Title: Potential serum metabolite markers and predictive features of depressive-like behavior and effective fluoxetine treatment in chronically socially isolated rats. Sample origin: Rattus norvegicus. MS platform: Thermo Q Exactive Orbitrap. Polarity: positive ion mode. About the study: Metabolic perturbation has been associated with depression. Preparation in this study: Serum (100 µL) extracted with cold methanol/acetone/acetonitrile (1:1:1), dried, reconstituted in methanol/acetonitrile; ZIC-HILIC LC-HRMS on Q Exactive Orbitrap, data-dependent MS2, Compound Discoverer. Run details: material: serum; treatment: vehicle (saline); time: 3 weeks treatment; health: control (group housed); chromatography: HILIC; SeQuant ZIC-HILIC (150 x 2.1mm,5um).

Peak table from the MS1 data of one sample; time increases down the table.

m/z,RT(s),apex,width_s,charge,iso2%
60.056,1589,2.2e5,77,-,-
67.042,1589,1.9e5,57,-,-
64.016,1599,6.9e5,37,-,-
106.052,1599,4.4e4,17,-,-
83.042,1602,2.5e4,37,-,-
125.015,1605,2.7e5,53,-,-
105.042,1612,4.7e5,13,-,-
79.029,1612,2.9e5,27,-,-
496.339,1612,2.0e4,33,-,-
123.055,1616,4.2e5,138,-,-
83.068,1616,6.2e4,127,-,-
74.096,1619,1.3e6,50,-,-
118.086,1619,1.0e6,50,-,-
132.102,1619,6.8e5,194,-,-
84.057,1619,5.2e5,13,-,-
146.980,1619,4.8e5,158,-,-
108.068,1619,3.6e5,136,-,-
72.081,1619,1.8e5,87,-,-
66.034,1619,1.3e5,120,-,-
106.052,1619,5.0e4,27,-,-
100.079,1619,3.0e4,60,-,-
192.944,1619,2.3e4,57,-,-
96.057,1622,2.8e4,67,-,-
91.058,1622,1.8e4,114,-,-
123.085,1632,9.4e5,17,-,-
82.048,1632,3.9e5,30,-,-
67.042,1632,2.5e5,54,-,-
83.051,1632,6.7e4,53,-,-
82.053,1632,4.9e4,37,-,-
92.037,1632,2.7e4,203,-,-
84.081,1635,5.8e5,37,-,-
105.042,1635,5.2e5,54,-,-
84.057,1635,4.8e5,17,-,-
84.066,1635,7.5e4,17,-,-
81.047,1639,6.8e4,60,-,-
81.043,1639,5.6e4,64,-,-
132.076,1639,1.9e4,63,-,-
82.048,1642,3.1e5,23,-,-
61.040,1645,1.0e6,23,-,-
123.085,1645,8.3e5,34,-,-
84.057,1645,6.0e5,23,-,-
64.016,1645,5.8e5,54,-,-
88.039,1645,4.5e5,84,-,-
83.040,1645,6.7e4,23,-,-
97.063,1645,1.7e4,167,-,-
60.045,1649,5.2e5,50,-,-
130.086,1649,3.6e5,53,-,-
106.052,1649,5.2e4,27,-,-
80.032,1649,2.3e4,47,-,-
83.068,1655,9.8e4,37,-,-
100.072,1662,3.6e4,17,-,-
72.081,1666,1.6e5,34,-,-
60.056,1669,1.7e5,54,-,-
83.056,1669,1.5e5,30,-,-
165.925,1669,3.1e4,141,-,-
133.063,1673,3.0e4,118,-,-
131.533,1673,2.6e4,30,-,-
189.080,1673,2.0e4,302,-,-
121.039,1673,1.6e4,98,-,-
118.086,1676,1.1e6,64,-,-
74.096,1676,8.0e5,24,-,-
84.081,1676,6.1e5,20,-,-
83.058,1676,5.9e5,44,-,-
88.039,1676,5.2e5,20,-,-
222.114,1676,7.3e4,114,-,-
132.055,1676,7.0e4,198,-,-
82.053,1676,4.1e4,252,-,-
130.533,1676,2.4e4,109,-,-
223.106,1676,2.3e4,97,-,-
129.138,1676,1.9e4,68,-,-
104.037,1676,1.8e4,24,-,-
191.962,1679,2.5e4,116,-,-
64.016,1683,3.2e5,20,-,-
376.320,1686,1.7e4,247,-,-
83.080,1689,7.1e4,44,-,-
84.057,1696,8.3e5,24,-,-
96.057,1696,3.1e4,61,-,-
232.988,1696,2.2e4,92,-,-
100.079,1700,3.4e4,20,-,-
79.990,1700,2.1e4,64,-,-
60.045,1703,1.2e6,47,-,-
118.086,1703,1.1e6,20,-,-
83.052,1703,1.7e5,14,-,-
81.047,1703,5.6e4,48,-,-
782.566,1703,2.8e4,85,-,-
84.081,1706,7.9e5,30,-,-
108.068,1706,3.8e5,194,-,-
82.048,1706,3.7e5,58,-,-
79.029,1706,3.5e5,296,1,-
67.042,1706,2.4e5,37,-,-
83.051,1706,9.9e4,65,-,-
83.044,1706,5.2e4,65,-,-
758.566,1706,3.9e4,119,-,-
356.351,1706,3.8e4,55,-,-
122.060,1706,2.0e4,149,-,-
61.040,1710,1.5e6,24,-,-
100.072,1710,4.7e4,116,-,-
130.061,1710,3.6e4,85,-,-
109.521,1710,3.0e4,27,-,-
229.199,1710,1.7e4,131,-,-
84.057,1713,8.7e5,14,1,-
88.039,1713,5.9e5,20,-,-
102.066,1713,3.1e5,130,-,-
101.071,1713,1.8e5,82,-,-
110.522,1713,3.8e4,55,-,-
759.569,1716,2.9e4,75,-,-
83.109,1716,2.6e4,41,-,-
101.073,1716,2.4e4,169,-,-
89.506,1716,2.0e4,88,-,-
83.052,1727,1.8e5,14,-,-
83.068,1727,1.1e5,44,-,-
172.956,1727,7.6e4,157,-,-
106.052,1727,5.1e4,154,-,-
87.100,1727,2.9e4,205,-,-
241.001,1727,2.9e4,41,-,-
110.020,1730,2.3e5,136,-,-
83.068,1730,1.4e5,38,-,-
145.049,1730,6.5e4,85,-,-
61.040,1734,1.7e6,41,1,-
60.045,1734,1.4e6,55,1,2
118.086,1734,9.5e5,14,-,-
74.096,1734,5.3e5,173,-,-
82.048,1734,2.7e5,14,-,-
83.052,1734,1.6e5,27,-,-
72.081,1734,1.6e5,159,-,-
83.080,1734,7.7e4,20,-,-
215.979,1734,2.7e4,96,-,-
105.044,1734,2.6e4,48,-,-
83.075,1737,3.7e4,102,-,-
369.354,1737,3.6e4,75,-,-
129.138,1737,3.0e4,51,-,-
130.050,1737,2.3e4,116,-,-
83.063,1747,6.6e5,34,-,-
783.570,1747,2.0e4,27,-,-
84.057,1751,8.4e5,41,-,-
124.089,1751,4.4e4,38,-,-
61.040,1754,1.6e6,34,-,-
118.086,1754,9.9e5,41,-,-
342.336,1754,6.1e5,34,1,3
116.070,1754,6.0e5,239,-,-
130.086,1754,4.7e5,116,-,-
366.336,1754,3.5e5,38,1,-
370.367,1754,3.0e5,34,1,-
390.336,1754,1.7e5,34,1,-
127.039,1754,2.9e4,99,-,-
199.975,1754,2.6e4,136,-,-
340.320,1754,2.6e4,44,-,-
85.039,1754,2.5e4,159,-,-
79.990,1754,2.3e4,86,-,-
283.262,1754,2.0e4,65,-,-
84.057,1758,8.0e5,24,-,-
67.042,1758,2.0e5,72,-,-
83.011,1758,1.7e4,62,-,-
83.063,1761,6.6e5,27,-,-
83.068,1761,1.4e5,17,-,-
368.351,1761,1.3e5,48,-,-
83.080,1761,9.7e4,41,-,-
174.953,1761,2.4e4,41,-,-
382.330,1761,2.1e4,48,-,-
111.091,1761,2.1e4,31,-,-
123.971,1761,2.0e4,31,-,-
232.112,1761,1.8e4,86,-,-
143.081,1761,1.7e4,61,-,-
344.227,1761,1.6e4,44,-,-
213.982,1764,9.6e4,136,-,-
83.069,1768,1.1e5,45,-,-
83.046,1768,3.3e4,62,-,-
184.933,1768,2.5e4,82,-,-
230.915,1768,2.5e4,58,-,-
102.080,1768,1.8e4,31,-,-
133.063,1775,2.3e4,27,-,-
83.081,1778,6.7e4,41,-,-
84.057,1781,5.5e5,14,-,-
118.086,1785,8.5e5,35,-,-
82.048,1788,2.5e5,21,-,-
133.063,1788,2.2e4,24,-,-
130.086,1792,3.4e5,21,-,-
116.070,1795,5.2e5,24,-,-
64.016,1795,2.8e5,59,1,-
225.959,1795,3.0e4,17,-,-
83.069,1799,9.9e4,28,-,-
83.040,1799,6.3e4,28,-,-
123.080,1806,2.4e4,28,-,-
84.057,1809,4.8e5,52,-,-
104.107,1820,1.4e6,35,-,-
83.080,1823,3.5e4,24,-,-
133.063,1823,1.9e4,18,-,-
124.089,1827,2.0e4,21,-,-
61.040,1830,7.5e5,49,-,-
108.068,1830,3.8e5,28,-,-
118.086,1837,9.0e5,35,-,-
130.086,1837,4.4e5,21,-,-
106.052,1837,4.2e4,49,-,-
129.138,1837,3.0e4,35,-,-
123.080,1837,2.9e4,32,-,-
83.075,1837,2.3e4,28,-,-
84.057,1841,3.8e5,18,-,-
83.058,1841,3.7e5,32,-,-
133.063,1851,2.0e4,60,-,-
118.086,1858,8.2e5,46,-,-
